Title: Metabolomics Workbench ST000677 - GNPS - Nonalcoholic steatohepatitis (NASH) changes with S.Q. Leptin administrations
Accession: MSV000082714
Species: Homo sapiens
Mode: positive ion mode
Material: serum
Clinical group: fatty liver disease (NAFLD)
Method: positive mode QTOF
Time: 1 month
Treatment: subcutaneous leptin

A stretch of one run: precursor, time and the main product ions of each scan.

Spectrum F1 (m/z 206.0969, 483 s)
strong (>25%):
119.029, 149.022, 150.025, 150.035, 164.950, 171.100
weak (<25%):
105.956, 122.032

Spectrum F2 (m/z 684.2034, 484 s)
strong (>25%):
684.204
weak (<25%):
147.066, 207.030, 221.085, 266.995, 281.049, 295.103, 324.996, 341.018, 355.070, 400.985, 429.088

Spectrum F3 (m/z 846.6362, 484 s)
strong (>25%):
788.629, 846.641
weak (<25%):
184.074, 663.566, 666.649, 684.652, 787.564

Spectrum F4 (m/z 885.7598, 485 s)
strong (>25%):
827.692
weak (<25%):
184.074, 825.674

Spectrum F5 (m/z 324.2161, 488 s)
strong (>25%):
149.023, 205.084, 279.160, 324.218
weak (<25%):
57.073, 86.098, 88.114, 279.094, 289.162

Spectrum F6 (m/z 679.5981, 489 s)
strong (>25%):
679.604
weak (<25%):
59.062, 379.279, 380.279, 380.296, 381.300, 381.324, 382.300, 408.325, 574.495, 602.524, 602.593, 662.479, 662.534

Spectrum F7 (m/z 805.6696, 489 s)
strong (>25%):
184.073, 185.077, 186.078, 801.705
weak (<25%):
413.262, 414.263, 415.273, 622.481, 746.473, 747.620, 786.593, 787.617, 787.672, 801.667

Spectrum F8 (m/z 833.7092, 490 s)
strong (>25%):
833.705
weak (<25%):
184.072, 640.606, 650.517, 650.580, 652.641, 670.652, 671.656, 764.613, 774.530, 774.564, 775.642, 823.659

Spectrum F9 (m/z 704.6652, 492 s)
strong (>25%):
704.668
weak (<25%):
59.063, 124.999, 184.073, 185.075, 563.546, 565.397, 628.598, 646.588, 668.610, 686.629

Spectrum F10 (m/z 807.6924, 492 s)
strong (>25%):
807.687
weak (<25%):
184.072, 185.073, 602.528, 624.502, 624.571, 624.630, 748.495, 748.553, 748.620, 749.628

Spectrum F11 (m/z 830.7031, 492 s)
strong (>25%):
668.655, 830.711
weak (<25%):
184.073, 632.630, 650.646, 772.621, 774.535, 812.689, 823.663, 824.676

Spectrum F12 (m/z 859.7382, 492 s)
strong (>25%):
801.686, 859.736
weak (<25%):
184.072

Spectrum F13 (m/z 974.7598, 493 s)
strong (>25%):
632.634, 956.737, 974.754
weak (<25%):
264.265, 614.631, 650.633, 650.654, 794.718, 824.664, 824.684, 914.661

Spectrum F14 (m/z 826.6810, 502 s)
strong (>25%):
815.701, 826.672
weak (<25%):
184.073, 654.617, 767.609, 768.599, 778.610

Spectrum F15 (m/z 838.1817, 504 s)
strong (>25%):
654.616, 778.609, 779.614
weak (<25%):
655.620, 838.185

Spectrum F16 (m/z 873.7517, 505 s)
strong (>25%):
815.700
weak (<25%):
184.073, 873.755

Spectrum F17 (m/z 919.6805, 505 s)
strong (>25%):
837.683, 919.688
weak (<25%):
654.616, 778.609

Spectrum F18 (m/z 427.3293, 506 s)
strong (>25%):
427.328
weak (<25%):
105.029, 162.945, 184.074, 185.113, 185.131, 222.022, 264.257, 264.272, 341.130, 344.993, 383.195, 418.320, 418.342

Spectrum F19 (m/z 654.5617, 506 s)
strong (>25%):
381.300, 549.488, 636.632, 654.562
weak (<25%):
264.267, 282.278, 354.374, 355.288, 383.317, 409.334, 577.514, 581.247, 618.631, 619.564

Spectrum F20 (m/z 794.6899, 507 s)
strong (>25%):
794.688
weak (<25%):
184.074, 252.275, 264.266, 282.286, 444.330, 494.395, 614.629, 614.663, 616.645, 632.637, 735.503, 735.547, 792.147

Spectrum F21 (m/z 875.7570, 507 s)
strong (>25%):
817.706
weak (<25%):
184.072, 816.595, 816.708, 837.677, 845.662

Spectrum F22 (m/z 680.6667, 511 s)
strong (>25%):
663.453, 680.665
weak (<25%):
59.063, 381.300, 383.316, 407.316, 409.332, 435.347, 495.265, 547.472, 551.329, 575.504, 604.603, 607.392

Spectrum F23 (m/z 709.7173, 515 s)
strong (>25%):
59.064, 88.113, 604.613, 608.387, 664.443
weak (<25%):
236.236, 495.281, 496.260, 552.320, 604.588, 622.602, 622.623, 650.619, 692.499

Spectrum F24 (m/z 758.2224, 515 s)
strong (>25%):
758.222
weak (<25%):
147.064, 184.071, 207.031, 221.083, 281.051, 295.104, 326.962, 341.016, 355.068, 415.037, 429.088, 503.106

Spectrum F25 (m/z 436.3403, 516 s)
strong (>25%):
149.023, 391.282, 436.346
weak (<25%):
113.130, 167.033, 261.043, 261.148, 279.156, 377.127, 395.091, 419.316

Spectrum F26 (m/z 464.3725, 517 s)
strong (>25%):
74.098, 464.370
weak (<25%):
147.067, 149.017, 327.039, 343.026, 429.091, 434.338, 447.090, 447.109, 447.123

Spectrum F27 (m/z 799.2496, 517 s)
strong (>25%):
184.073, 391.285, 392.283, 782.564, 799.246
weak (<25%):
59.062, 149.024, 261.143, 279.155, 392.313, 739.505, 739.590, 760.592

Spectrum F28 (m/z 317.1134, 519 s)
strong (>25%):
317.114
weak (<25%):
59.063, 125.091, 256.964, 257.264, 282.254, 300.147

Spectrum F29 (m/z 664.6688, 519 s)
strong (>25%):
608.403, 646.638, 664.667
weak (<25%):
59.063, 278.283, 279.291, 440.199, 495.261, 496.271, 551.341, 552.331, 607.388, 629.539, 647.532

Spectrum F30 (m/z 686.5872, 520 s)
strong (>25%):
149.023, 279.159, 391.285
weak (<25%):
167.034, 205.085, 408.313

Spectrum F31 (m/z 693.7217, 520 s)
strong (>25%):
301.140, 302.146, 303.145, 413.263, 414.268, 415.270, 658.582, 693.720
weak (<25%):
88.112, 262.253, 414.293, 630.615, 648.626, 676.654

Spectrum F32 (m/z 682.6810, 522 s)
strong (>25%):
665.463, 682.680
weak (<25%):
59.064, 264.265, 265.281, 369.357, 497.274, 609.390, 609.417, 619.620, 624.633, 637.624, 664.619, 665.604

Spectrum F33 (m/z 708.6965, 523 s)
strong (>25%):
708.698
weak (<25%):
59.061, 88.114, 387.351, 430.225, 495.260, 549.477, 551.337, 607.389, 631.627, 645.634, 650.630, 663.453, 691.604

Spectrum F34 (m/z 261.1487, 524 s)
strong (>25%):
98.977, 99.979, 141.006, 159.033, 159.996, 160.040, 200.060
weak (<25%):
98.970, 158.995, 201.068, 201.098, 202.123, 242.965, 244.123

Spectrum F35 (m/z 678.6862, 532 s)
strong (>25%):
678.684
weak (<25%):
59.061, 291.228, 339.289, 580.542, 620.629, 642.640, 643.568, 643.611, 660.588, 660.656, 661.455, 661.594, 661.693

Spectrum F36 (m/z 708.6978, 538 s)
strong (>25%):
708.696
weak (<25%):
59.063, 264.268, 409.333, 411.348, 435.348, 437.362, 521.458, 549.491, 575.504, 603.535, 632.633, 650.646, 706.441

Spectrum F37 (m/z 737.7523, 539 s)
strong (>25%):
737.750
weak (<25%):
88.113, 264.267, 614.622, 632.629, 650.642, 702.583

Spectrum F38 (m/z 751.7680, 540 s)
strong (>25%):
102.127, 710.384, 751.762
weak (<25%):
88.112, 632.636, 634.643, 650.640, 709.377, 711.387

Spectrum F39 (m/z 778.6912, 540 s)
strong (>25%):
575.503, 743.620
weak (<25%):
88.112, 221.046, 237.042, 467.410, 473.329, 505.387, 547.466, 549.471, 549.491, 577.516, 725.614, 761.627

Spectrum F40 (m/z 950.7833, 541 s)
strong (>25%):
672.624, 950.772
weak (<25%):
892.673

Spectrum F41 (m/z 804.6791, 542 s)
strong (>25%):
804.684
weak (<25%):
184.073, 413.266, 414.270, 493.430, 545.464, 547.481, 573.488, 575.503, 601.519, 621.483, 745.483, 787.651

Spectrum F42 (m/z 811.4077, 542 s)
strong (>25%):
709.377, 811.408
weak (<25%):
184.072, 185.078, 752.532

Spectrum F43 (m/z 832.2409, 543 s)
strong (>25%):
832.239
weak (<25%):
184.073, 221.084, 281.050, 341.014, 355.070, 415.039, 429.090, 503.104, 503.122, 599.502, 600.511, 649.512, 773.504

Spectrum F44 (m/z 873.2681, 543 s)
strong (>25%):
873.268
weak (<25%):
59.063, 184.075, 576.498, 599.512, 786.604, 813.617, 815.664, 815.705, 837.662, 855.738, 870.508

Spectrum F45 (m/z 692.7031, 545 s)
strong (>25%):
301.144, 413.265, 414.271, 692.701
weak (<25%):
59.063, 302.147

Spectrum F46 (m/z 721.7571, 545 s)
strong (>25%):
397.276, 580.541, 721.761
weak (<25%):
59.062, 88.114, 184.072, 347.285, 451.216, 622.653, 634.651, 653.670, 686.633, 704.630, 719.335

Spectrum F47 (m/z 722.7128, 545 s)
strong (>25%):
722.715
weak (<25%):
59.062, 398.279, 423.345, 425.369, 449.359, 451.381, 547.477, 561.490, 575.504, 646.649, 704.685, 705.479, 705.514

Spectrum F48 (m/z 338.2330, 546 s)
strong (>25%):
59.062
weak (<25%):
60.066, 60.084, 88.112, 149.020, 256.264, 280.096, 303.299, 321.304, 321.322

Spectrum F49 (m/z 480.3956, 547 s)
strong (>25%):
88.112, 89.115, 480.395
weak (<25%):
90.119, 167.991, 385.008, 462.251

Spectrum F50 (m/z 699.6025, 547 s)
strong (>25%):
699.596
weak (<25%):
277.221, 306.182, 369.347, 370.358, 429.311, 579.524, 579.548, 601.495, 601.523, 639.166, 664.618, 682.620, 697.248

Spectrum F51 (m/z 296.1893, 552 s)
strong (>25%):
149.023
weak (<25%):
205.085, 279.159

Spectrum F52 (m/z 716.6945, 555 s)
strong (>25%):
716.694
weak (<25%):
59.063

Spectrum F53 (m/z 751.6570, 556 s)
strong (>25%):
88.114, 751.657
weak (<25%):
59.064, 362.270, 523.498, 682.630, 683.639, 684.643, 710.396, 716.605, 734.571, 734.676, 734.709, 749.148

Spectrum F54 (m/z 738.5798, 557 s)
strong (>25%):
439.377, 440.380, 441.383, 464.382, 465.386, 521.452, 576.505, 577.512, 680.623
weak (<25%):
438.370, 463.375, 520.447, 575.501, 605.546

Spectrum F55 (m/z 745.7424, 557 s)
strong (>25%):
88.113
weak (<25%):
88.077, 184.074, 604.525, 641.630, 679.589, 680.622, 728.730

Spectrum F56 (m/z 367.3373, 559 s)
strong (>25%):
88.113, 89.116, 367.336
weak (<25%):
322.313

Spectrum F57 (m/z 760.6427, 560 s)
strong (>25%):
184.073, 577.517
weak (<25%):
461.363, 487.377, 575.504

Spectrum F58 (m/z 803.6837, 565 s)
strong (>25%):
413.266, 803.683
weak (<25%):
59.063

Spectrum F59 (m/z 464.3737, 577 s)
strong (>25%):
74.098, 464.373
weak (<25%):
343.012, 447.095, 447.124

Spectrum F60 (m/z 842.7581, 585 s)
strong (>25%):
545.457, 547.472, 571.472, 597.488, 599.504, 825.698
weak (<25%):
261.221, 543.442, 573.488, 807.685, 840.032

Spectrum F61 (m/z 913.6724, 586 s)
strong (>25%):
601.517, 602.520, 896.735, 913.675
weak (<25%):
88.113, 599.501, 600.505, 614.492, 616.504

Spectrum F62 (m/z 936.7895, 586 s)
strong (>25%):
625.519, 919.739
weak (<25%):
339.287, 615.496, 623.501

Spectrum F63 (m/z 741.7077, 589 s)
strong (>25%):
467.408, 468.412, 496.441, 523.471, 524.476, 552.503
weak (<25%):
439.380, 440.379, 495.439, 551.508, 580.536

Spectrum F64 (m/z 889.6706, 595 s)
strong (>25%):
602.523, 889.674
weak (<25%):
88.113, 574.495, 575.501, 576.506, 577.517, 578.528, 589.492, 590.486, 601.520, 603.534, 604.538, 872.746

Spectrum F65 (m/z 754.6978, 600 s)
strong (>25%):
754.696
weak (<25%):
88.112, 184.076, 197.078, 467.418, 481.410, 481.425, 495.443, 509.469, 523.472, 537.483, 537.506, 579.549, 687.667

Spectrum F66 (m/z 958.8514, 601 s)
strong (>25%):
876.707, 900.713
weak (<25%):
88.112, 369.350, 941.761

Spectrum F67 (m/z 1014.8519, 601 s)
strong (>25%):
1014.847
weak (<25%):
88.113, 111.093, 184.068, 850.660, 850.684, 850.765, 925.725, 929.777, 996.691, 997.591, 997.648, 997.682, 997.763

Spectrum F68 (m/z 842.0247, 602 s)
strong (>25%):
88.112, 553.502, 554.535, 573.486, 578.506, 783.569, 823.831
weak (<25%):
89.117, 184.078, 236.239, 265.275, 553.542, 806.739

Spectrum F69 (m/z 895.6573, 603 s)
strong (>25%):
549.487, 550.490, 573.487, 574.491, 575.502, 576.506, 598.490, 600.506, 621.486, 622.490, 624.504, 878.731
weak (<25%):
313.273, 599.501

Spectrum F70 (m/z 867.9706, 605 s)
strong (>25%):
88.114, 89.116, 551.485, 564.797, 565.827, 578.523, 579.530, 580.534, 611.886, 799.671
weak (<25%):
564.818, 566.813, 577.516, 612.888

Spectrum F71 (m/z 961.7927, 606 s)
strong (>25%):
961.799
weak (<25%):
59.063, 876.716, 901.717, 903.731, 926.822, 944.818, 958.735

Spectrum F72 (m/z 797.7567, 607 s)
strong (>25%):
496.442, 497.447, 498.450, 522.457, 523.462, 524.466, 525.477, 551.494, 552.498, 579.526, 580.529
weak (<25%):
526.474, 550.490, 578.523

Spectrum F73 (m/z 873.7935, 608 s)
strong (>25%):
550.489, 551.495, 552.497, 574.486, 575.497, 576.505, 577.510, 578.516, 599.496, 600.501, 601.508, 602.521, 856.739
weak (<25%):
573.483

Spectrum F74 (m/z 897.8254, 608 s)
strong (>25%):
575.503, 576.506, 597.488, 598.492, 599.504, 600.506, 601.519, 602.522, 624.507, 880.747
weak (<25%):
604.538, 623.504, 626.524, 862.739

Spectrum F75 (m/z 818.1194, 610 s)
strong (>25%):
184.073, 185.077, 519.440, 520.542, 521.451, 545.453, 760.621, 799.822, 800.774, 800.787
weak (<25%):
518.533, 523.465, 800.721, 800.803

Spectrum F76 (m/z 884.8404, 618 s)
strong (>25%):
563.504, 866.832
weak (<25%):
264.268, 287.234, 565.518, 577.520, 585.486, 586.588, 587.500, 599.505, 604.605, 611.504, 625.520, 867.748

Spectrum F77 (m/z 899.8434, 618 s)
strong (>25%):
576.508, 599.504, 600.507, 601.519, 602.522, 603.536, 604.537, 626.523, 882.763
weak (<25%):
575.505, 598.493, 625.521, 864.755, 896.923

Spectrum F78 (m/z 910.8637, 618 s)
strong (>25%):
589.521, 892.851, 893.764
weak (<25%):
262.253, 287.237, 563.505, 591.536, 601.518, 611.505, 612.606, 613.518, 623.504, 625.520, 630.622

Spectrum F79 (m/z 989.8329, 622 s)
strong (>25%):
904.740, 929.718, 989.834
weak (<25%):
575.495, 930.751, 931.768

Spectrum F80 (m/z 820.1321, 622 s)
strong (>25%):
520.503, 521.469, 523.473, 547.458, 548.471, 549.483, 575.496, 803.732
weak (<25%):
802.792, 802.822

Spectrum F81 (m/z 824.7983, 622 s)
strong (>25%):
524.477, 525.480, 549.490, 550.493, 551.497, 552.508, 553.511, 578.524, 579.528
weak (<25%):
523.472, 577.520

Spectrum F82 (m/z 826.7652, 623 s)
strong (>25%):
826.771
weak (<25%):
525.478, 526.478, 527.482, 550.497, 551.499, 552.499, 553.503, 554.504, 555.518, 578.519, 579.526, 580.529, 581.527

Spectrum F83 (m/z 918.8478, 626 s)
strong (>25%):
613.892, 614.897
weak (<25%):
612.887, 615.900, 918.852

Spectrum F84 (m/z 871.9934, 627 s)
strong (>25%):
184.071, 264.261, 550.479, 573.463, 573.495, 574.485, 575.501, 576.491, 589.596, 601.523, 615.638, 854.723, 854.844
weak (<25%):
578.523

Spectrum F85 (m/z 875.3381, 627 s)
strong (>25%):
575.502, 576.507, 577.517, 578.522, 601.518, 602.523
weak (<25%):
263.237, 603.534, 857.761, 858.764

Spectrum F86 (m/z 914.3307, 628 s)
strong (>25%):
609.868, 610.874, 611.880, 914.329
weak (<25%):
608.860, 612.886, 613.893, 895.871, 896.867

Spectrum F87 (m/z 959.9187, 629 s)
strong (>25%):
102.128
weak (<25%):
88.113, 103.087, 103.131, 942.826

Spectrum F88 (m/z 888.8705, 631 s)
strong (>25%):
589.518, 591.533, 601.518, 603.534
weak (<25%):
575.503, 577.513, 615.536, 871.776

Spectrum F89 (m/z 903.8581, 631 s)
strong (>25%):
579.525, 601.510, 602.520, 603.528, 604.532, 605.543, 606.545, 629.540, 630.547, 886.786
weak (<25%):
578.522, 580.527, 600.508, 607.553

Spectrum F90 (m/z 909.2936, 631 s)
strong (>25%):
909.298
weak (<25%):
278.283, 578.524, 603.519, 604.848, 605.848, 606.865, 607.855, 608.854, 609.869, 610.863, 625.524, 627.546, 892.786

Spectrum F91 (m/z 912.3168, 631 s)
strong (>25%):
591.534, 894.861, 912.314
weak (<25%):
264.267, 607.854, 608.858, 609.867, 610.874, 611.875, 612.877, 613.523, 614.627, 625.535, 895.774
